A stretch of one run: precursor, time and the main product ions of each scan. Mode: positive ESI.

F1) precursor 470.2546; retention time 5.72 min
dominant, 50-100%: 197.1185
major, 20-50%: 196.1116 198.1213
minor, 5-20%: 183.1022
trace, 0-5%: 159.0658 181.0878 182.0953 184.1064 195.1020 199.1250 470.2536

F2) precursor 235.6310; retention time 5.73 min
dominant, 50-100%: 183.1021
major, 20-50%: 182.0959 197.1174
minor, 5-20%: 166.0764 184.1063 196.1120 198.1229
trace, 0-5%: 130.0648 131.0733 146.0579 147.0418 154.0746 155.0836 159.0666 162.0549 163.0620 164.0680 165.0691 167.0797 168.0803 169.0879 181.0867 185.1108 199.1269

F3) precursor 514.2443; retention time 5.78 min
dominant, 50-100%: 199.0972 241.1072 274.1434
major, 20-50%: 164.0699
minor, 5-20%: 146.0595 200.0997 211.1330 240.1036 242.1112 275.1467
trace, 0-5%: 83.0862 111.0771 147.0611 148.0749 159.0657 165.0751 171.1002 177.0740 179.0891 198.0883 225.1137 228.1035 243.1118 256.1329 276.1528

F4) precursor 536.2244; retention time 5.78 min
dominant, 50-100%: 249.1488 263.0902 536.2258
major, 20-50%: 250.1572
minor, 5-20%: 129.1006 134.0969 144.0814 183.1031 197.1151 232.0802 233.0830 235.1237 241.1078 243.1075 247.0976 248.1433 249.2348 262.0869 264.0916 272.1234 281.0980 282.1399 296.1303 297.1264 298.1433 304.1251 338.1467 375.2338 391.3252 401.2426 409.1585 410.1604 414.2085 455.0678 456.1845 534.3389

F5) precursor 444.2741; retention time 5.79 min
dominant, 50-100%: 197.1179
major, 20-50%: 198.1194 444.2729
minor, 5-20%: 97.0639 105.0681 144.0456 145.1010 149.0139 149.0623 151.0721 169.0571 179.1792 181.0500 184.0812 196.1073 211.1285 212.1408 257.0797 265.1981 318.2037 353.1972 360.1562 371.2119 372.0535 408.3364 409.2581 425.3140 429.2616
trace, 0-5%: 133.0346 183.1572 187.1488 215.1814 217.1098 227.2610 247.0781 350.2772

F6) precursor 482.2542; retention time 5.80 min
dominant, 50-100%: 197.1180 211.1336 482.2536
minor, 5-20%: 196.1120 198.1211 210.1276 212.1371
trace, 0-5%: 109.0652 195.1015 209.1183 213.1418 276.1754 277.1810 278.1855 358.1675 464.2417 466.2235 467.2300 468.2328

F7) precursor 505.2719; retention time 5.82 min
dominant, 50-100%: 235.1336
major, 20-50%: 234.1276 236.1395
minor, 5-20%: 131.0867 162.0219 170.1093 179.0469 183.1028 187.1426 211.1365 212.1362 268.1247 335.1854 385.2226
trace, 0-5%: 105.0663 116.0149 117.0695 134.1011 141.0633 150.1319 157.1045 169.1044 171.1188 180.0473 191.0793 197.1198 199.1467 203.1423 225.1616 242.1082 243.1370 305.2183 335.1165 368.1717 423.2998 503.3746

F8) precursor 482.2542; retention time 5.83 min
dominant, 50-100%: 197.1182 211.1336
major, 20-50%: 482.2522
minor, 5-20%: 196.1112 198.1211 210.1263 212.1380
trace, 0-5%: 109.0634 183.1033 195.1010 199.1256 213.1404 276.1749 277.1779 278.1843 304.1680 358.1689 464.2456 467.2307 468.2389

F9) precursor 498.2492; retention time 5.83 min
dominant, 50-100%: 225.1133
major, 20-50%: 183.1034
minor, 5-20%: 184.0858 224.1072 226.1156
trace, 0-5%: 100.0808 133.1030 135.1193 147.1156 181.0922 182.0975 183.0790 183.1560 189.1307 196.1116 197.1114 199.1475 211.1317 212.1463 220.0478 225.1660 225.9378 228.1221 287.0869 291.2861 349.2164 353.2029 372.9726 380.1098 384.2014 414.9372 432.1107 477.3200 495.3068 496.3500 496.4095

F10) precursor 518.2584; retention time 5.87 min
dominant, 50-100%: 197.1184 211.1357
major, 20-50%: 212.1374
minor, 5-20%: 84.0834 156.0304 183.1019 196.1115 198.1214 199.1249 213.1393 437.3136
trace, 0-5%: 125.0949 135.0267 156.0970 159.1136 169.0953 177.0729 181.0801 201.1183 210.1266 225.1131 229.1058 249.1512 255.0376 295.2451 337.2507 353.9080 357.2852 360.3215 407.1209 428.3960 439.3833 440.2766 441.2876 465.1530 515.2706

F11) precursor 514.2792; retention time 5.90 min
dominant, 50-100%: 211.1341
minor, 5-20%: 179.0899 182.1000 197.1182 199.0996 210.1266 212.1398 241.9148 387.3323 390.1285 440.2760 468.3066
trace, 0-5%: 120.0838 130.1037 134.0262 135.1116 136.0745 138.0648 145.1000 149.0923 172.1071 195.1099 216.1416 217.1176 223.0932 227.0927 250.1776 254.2656 308.1105 343.2561 363.1179 383.1596 399.2372 417.1514 435.2433 439.8217

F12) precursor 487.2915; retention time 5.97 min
dominant, 50-100%: 197.1181 211.1338
major, 20-50%: 487.2909
minor, 5-20%: 196.1121 198.1213 212.1376
trace, 0-5%: 210.1276 471.2603 472.2693 485.2813

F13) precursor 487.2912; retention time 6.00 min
dominant, 50-100%: 197.1180 211.1331
major, 20-50%: 487.2914
minor, 5-20%: 196.1118 198.1212 210.1262 212.1364 484.2697 485.2730
trace, 0-5%: 183.1005 195.1063 199.1261 213.1420 470.2568 471.2632 472.2627

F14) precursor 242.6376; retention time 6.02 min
dominant, 50-100%: 197.1177
minor, 5-20%: 196.1113 198.1211 211.1331 212.1432
trace, 0-5%: 83.0891 98.0552 116.0505 119.0737 123.1157 129.0751 136.0986 143.0788 145.0508 146.0560 147.0461 148.0517 153.0652 154.0780 156.9890 159.0826 163.0673 166.0787 168.0915 171.0801 172.0703 176.0680 178.0886 182.0956 184.1074 184.9487 188.9280 195.1037 210.1298 213.1483 241.0728

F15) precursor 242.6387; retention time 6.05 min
dominant, 50-100%: 197.1180
minor, 5-20%: 196.1119 198.1217 211.1337
trace, 0-5%: 118.0637 147.0435 155.0827 162.0538 163.0615 164.0668 181.0881 182.0946 183.1023 195.1040 199.1263 212.1410

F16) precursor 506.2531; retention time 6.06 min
dominant, 50-100%: 211.1342 506.2503
minor, 5-20%: 147.1144 182.0942 196.1111 197.1189 205.1257 233.0639 343.0391
trace, 0-5%: 101.1021 114.1002 123.0445 167.0193 177.1674 182.9452 198.0448 200.9794 210.1207 212.1363 225.1066 228.0537 235.0613 236.1396 265.1956 313.1345 318.9697 348.1886 368.7917 369.8833 404.1559 419.3398 437.3452 484.2673 485.2709 490.9479 495.8465

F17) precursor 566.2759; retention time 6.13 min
dominant, 50-100%: 293.1385
major, 20-50%: 294.1422
minor, 5-20%: 292.1342
trace, 0-5%: 85.0846 116.0708 119.0867 149.0134 162.0577 170.0390 173.0430 197.1222 211.1327 227.0613 229.1215 231.1341 242.2536 264.1671 272.1289 276.0196 278.1110 293.2113 325.2498 364.4475 367.1916 417.1039 420.1937 424.0550 426.2401 453.9299 456.4352 457.2132 476.1771 485.0112 487.7522 523.3171 564.1849

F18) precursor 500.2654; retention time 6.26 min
dominant, 50-100%: 213.1128
minor, 5-20%: 146.0596 198.0903 212.1060 214.1174 288.1586
trace, 0-5%: 170.0980 178.0863 185.1187 191.0936 197.0854 197.1186 199.0921 211.1341 256.1334 289.1620 500.2656

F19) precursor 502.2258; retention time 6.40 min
dominant, 50-100%: 229.0898
major, 20-50%: 183.1027 197.1235 211.1338
minor, 5-20%: 163.1002 184.1082 196.1074 198.1202 214.0667 228.0808 230.0903 231.0825 384.2492 499.2924 500.3443
trace, 0-5%: 155.0875 159.0756 162.0496 177.2085 181.0914 184.1598 185.9240 187.0981 205.1605 210.1244 243.1175 275.1489 306.1672 307.1900 372.3593 386.3091 400.2373 458.7652 489.3651 500.1138 500.2914

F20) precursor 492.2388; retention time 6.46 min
dominant, 50-100%: 197.1167 211.1341
minor, 5-20%: 196.1098 198.1210 210.1296 212.1373 489.3421 492.2356
trace, 0-5%: 105.0346 155.0031 175.1563 176.1501 182.0924 184.0767 184.0967 191.1443 195.1116 198.0773 213.1363 231.1777 244.1763 257.1452 292.9270 335.1833 335.2117 336.2186 369.2673 371.2343 422.2233 432.2605 442.9077 446.1190 461.2154 478.2288 489.3985 490.3304

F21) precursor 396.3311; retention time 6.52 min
dominant, 50-100%: 296.2939
minor, 5-20%: 93.0708 113.0082 130.9642 136.1232 165.0146 170.9938 174.9886 175.0268 178.9609 179.0192 185.8930 190.0314 196.0112 196.0631 203.1829 205.0760 207.0692 207.1389 209.0162 210.9124 219.0423 222.9706 239.0598 239.2449 246.1582 246.8786 271.2012 289.1959 293.1342 293.2348 294.0701 297.9931 317.1826 335.1874 344.7668

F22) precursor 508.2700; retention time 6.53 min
dominant, 50-100%: 235.1343 236.1409 508.2698
minor, 5-20%: 220.1110 234.1270 237.1430 268.1299
trace, 0-5%: 184.0710 197.1174 198.1244 211.1346 219.1076 221.1166 222.1237 233.1181 238.1485 266.1229 269.1331 380.1808 490.2675

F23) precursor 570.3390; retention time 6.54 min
dominant, 50-100%: 122.0587 158.0800 276.0626 516.3088
major, 20-50%: 176.0903 220.0353
minor, 5-20%: 123.0612 177.0919 181.0056 197.1183 202.0349 211.1352 221.0377 266.2835 277.0658 331.2412 362.3091 363.0008 438.2949 472.1388 498.2852 504.3069 516.8957 517.3250 518.3103 567.3155
trace, 0-5%: 140.0703 163.1444 228.1194 263.9549 371.1643 385.9167 470.2950 480.9743 549.3065 554.2422

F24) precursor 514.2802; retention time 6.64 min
dominant, 50-100%: 227.1290
major, 20-50%: 212.1052
minor, 5-20%: 226.1221 228.1313 288.1586 514.2811
trace, 0-5%: 146.0592 178.0883 183.0825 183.0993 197.1177 211.1014 211.1303 213.1094 225.1167 229.1388 289.1635

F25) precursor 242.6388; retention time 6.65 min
dominant, 50-100%: 183.1020 197.1180
major, 20-50%: 182.0957
minor, 5-20%: 131.0504 146.0585 155.0809 166.0764 169.0875 177.0762 181.0869 184.1057 188.0721 196.1112 198.1234
trace, 0-5%: 103.0550 118.0656 119.0729 129.0335 130.0634 147.0651 150.0829 153.0723 156.0429 156.0811 159.0674 165.0716 168.0944 170.0979 171.1022 176.0722 180.0820 185.1082 195.1062 199.1059 200.1072 228.0964

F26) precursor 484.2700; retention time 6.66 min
dominant, 50-100%: 197.1180
minor, 5-20%: 196.1118 198.1215
trace, 0-5%: 182.0949 183.1024 211.1335

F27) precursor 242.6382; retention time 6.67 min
dominant, 50-100%: 183.1027 197.1171
minor, 5-20%: 131.0485 146.0576 147.0654 155.0844 166.0777 177.0767 181.0875 182.0957 184.1045 188.0696 196.1102 198.1225
trace, 0-5%: 91.0537 118.0424 128.0591 130.9650 131.0706 135.0598 144.0558 151.9753 154.0736 156.0439 156.0880 157.0500 159.0689 167.0859 178.9841 180.0842 183.0703 183.9392 185.0147 195.1020 199.1340 200.1051

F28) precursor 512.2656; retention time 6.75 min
dominant, 50-100%: 225.1128
major, 20-50%: 184.0858 211.0958
minor, 5-20%: 183.0961 197.1181 210.0918 211.1326 212.1000 212.1367 224.1051 226.1174
trace, 0-5%: 87.0438 104.1069 155.0061 180.9603 182.0891 185.0889 196.1103 197.0903 198.1228 223.0978 225.0729 225.1814 227.1183 233.1880 253.9160 294.8691 295.2123 315.1916 319.1916 337.2145 375.7143 378.3284 448.7865 449.2507 505.2480

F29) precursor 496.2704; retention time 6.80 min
dominant, 50-100%: 211.1339
major, 20-50%: 197.1179 496.2683
minor, 5-20%: 196.1121 198.1214 210.1271 212.1377
trace, 0-5%: 109.0649 209.1190 213.1434 225.1517 276.1749 277.1779 372.1770 464.2433 481.2460

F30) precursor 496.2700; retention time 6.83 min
dominant, 50-100%: 211.1332
major, 20-50%: 197.1183 496.2682
minor, 5-20%: 196.1124 210.1266 212.1372
trace, 0-5%: 123.1169 128.9631 191.0836 194.0915 195.0978 198.1229 199.1122 246.1480 266.8982 276.1731 277.1870 278.1841 282.8672 330.7638 366.7129 394.4225 409.7119 411.3084 418.8001 481.2410

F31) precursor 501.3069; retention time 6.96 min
dominant, 50-100%: 197.1184 211.1337
major, 20-50%: 501.3070
minor, 5-20%: 196.1118 198.1214 210.1285 212.1375
trace, 0-5%: 165.0505 182.0936 194.1158 195.0983 197.0761 213.1396 225.1497 226.1491

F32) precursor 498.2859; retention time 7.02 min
dominant, 50-100%: 197.1181 211.1340
major, 20-50%: 498.2842
minor, 5-20%: 196.1104 198.1222 212.1370
trace, 0-5%: 210.1277 213.1406 225.1512 483.2606

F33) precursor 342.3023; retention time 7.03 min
dominant, 50-100%: 264.2679
minor, 5-20%: 133.0916 146.0979 252.2640 265.2712
trace, 0-5%: 83.1058 95.0866 96.0809 119.0834 131.0904 136.1189 185.1315 189.0892 190.0919 214.8781 218.9196 220.8877 225.1534 229.0814 253.2753 264.2266 266.2724 317.9996 340.2178 340.3112

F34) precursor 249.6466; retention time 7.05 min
dominant, 50-100%: 197.1179
minor, 5-20%: 196.1108 198.1214 211.1334
trace, 0-5%: 146.0623 147.0638 155.0822 156.0482 177.0791 181.0878 182.0939 183.1033 195.1019 199.1261 208.0983 210.1262 212.1385 232.0949

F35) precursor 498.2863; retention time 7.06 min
dominant, 50-100%: 197.1183 211.1347 498.2856
major, 20-50%: 198.1214 210.1274 212.1373
minor, 5-20%: 196.1116 483.2617
trace, 0-5%: 191.0924 195.1024 199.1247 213.1410 225.1491 372.1819 373.1878 466.2592 467.2616 484.2654

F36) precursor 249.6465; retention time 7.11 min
dominant, 50-100%: 197.1179
minor, 5-20%: 146.0608 182.0950 196.1117 198.1219 211.1334
trace, 0-5%: 155.0842 177.0775 181.0874 183.1042 195.1026 199.1249 210.1276 212.1391

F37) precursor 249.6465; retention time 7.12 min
dominant, 50-100%: 197.1178
major, 20-50%: 196.1119
minor, 5-20%: 182.0952 198.1211 211.1335
trace, 0-5%: 130.0631 145.0504 146.0601 155.0843 159.0677 161.0575 166.0923 177.0771 181.0874 183.1033 195.1073 199.1248 210.1282 212.1408

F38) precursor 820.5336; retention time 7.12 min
dominant, 50-100%: 211.1336 498.2855 520.2677
major, 20-50%: 499.2856
minor, 5-20%: 210.1281 212.1380 497.2784 519.2590 521.2719
trace, 0-5%: 125.1308 182.0917 183.1065 197.1170 211.2272 242.1820 321.2354 323.2543 346.2677 360.2524 362.2358 365.2657 400.2455 412.0356 483.2610 497.3412 500.2923 504.2258 519.3868 522.2797 528.1787 531.5033 533.2876 561.8313 753.1597 785.4473 816.8611

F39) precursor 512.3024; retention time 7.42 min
dominant, 50-100%: 211.1337
major, 20-50%: 197.1176 512.3027
minor, 5-20%: 210.1282 212.1373
trace, 0-5%: 184.0743 196.1119 198.1218 225.1493 239.1677 484.2690 497.2757

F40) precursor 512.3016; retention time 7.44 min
dominant, 50-100%: 211.1340
major, 20-50%: 197.1181 512.3013
minor, 5-20%: 210.1279 212.1377 239.1654
trace, 0-5%: 184.0727 196.1110 198.1211 213.1415 225.1464 240.1693 483.2634 484.2691

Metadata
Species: Mus musculus
Acquired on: impact
Sample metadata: method: C18 RP-UHPLC, Bruker Maxis Impact, positive ESI; material: caecum tissue; extract: methanol-water (1:1); health: healthy
Project: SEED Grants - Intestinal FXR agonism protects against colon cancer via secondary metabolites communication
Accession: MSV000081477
